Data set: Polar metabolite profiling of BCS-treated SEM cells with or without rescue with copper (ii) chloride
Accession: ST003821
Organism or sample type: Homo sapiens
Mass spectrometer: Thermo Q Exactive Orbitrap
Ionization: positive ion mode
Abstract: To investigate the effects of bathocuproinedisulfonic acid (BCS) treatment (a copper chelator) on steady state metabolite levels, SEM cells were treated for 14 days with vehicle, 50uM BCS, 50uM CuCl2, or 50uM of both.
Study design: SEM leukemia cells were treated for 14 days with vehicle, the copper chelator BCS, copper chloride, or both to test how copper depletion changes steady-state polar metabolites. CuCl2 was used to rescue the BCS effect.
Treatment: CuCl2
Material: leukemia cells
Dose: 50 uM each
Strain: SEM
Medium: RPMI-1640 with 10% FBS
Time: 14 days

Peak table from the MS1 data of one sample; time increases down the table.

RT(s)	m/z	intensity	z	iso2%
362	788.610	2.6e5	1	-
362	680.473	2.5e5	-	-
362	283.078	2.2e5	-	-
362	133.099	2.0e5	-	-
362	138.122	2.0e5	-	-
362	119.084	2.0e5	-	-
362	506.255	1.9e5	-	-
362	182.190	1.4e5	-	-
362	664.454	1.2e5	-	-
362	403.117	1.2e5	-	-
362	362.156	1.2e5	-	-
362	336.325	1.2e5	-	-
362	353.206	1.1e5	-	-
362	301.088	1.0e5	-	-
362	238.089	1.0e5	-	-
362	86.099	1.0e5	-	-
362	131.081	8.9e4	-	-
362	244.053	8.9e4	-	-
362	157.049	8.7e4	-	-
362	140.107	7.5e4	-	-
363	162.076	6.4e5	-	-
363	214.091	6.3e5	-	-
363	185.128	4.4e5	-	-
363	91.107	2.8e5	-	-
363	239.148	2.6e5	-	-
363	214.099	1.5e5	-	-
363	209.154	1.4e5	-	-
363	168.090	1.2e5	-	-
363	203.062	1.2e5	-	-
363	173.128	1.2e5	-	-
363	185.117	1.1e5	-	-
363	396.198	1.1e5	-	-
363	311.179	1.1e5	-	-
363	734.996	8.8e4	-	-
363	137.112	8.2e4	-	-
363	159.113	7.7e4	-	-
365	818.926	1.4e5	-	-
365	445.176	1.4e5	-	-
365	283.038	1.3e5	-	-
365	240.142	1.2e5	-	-
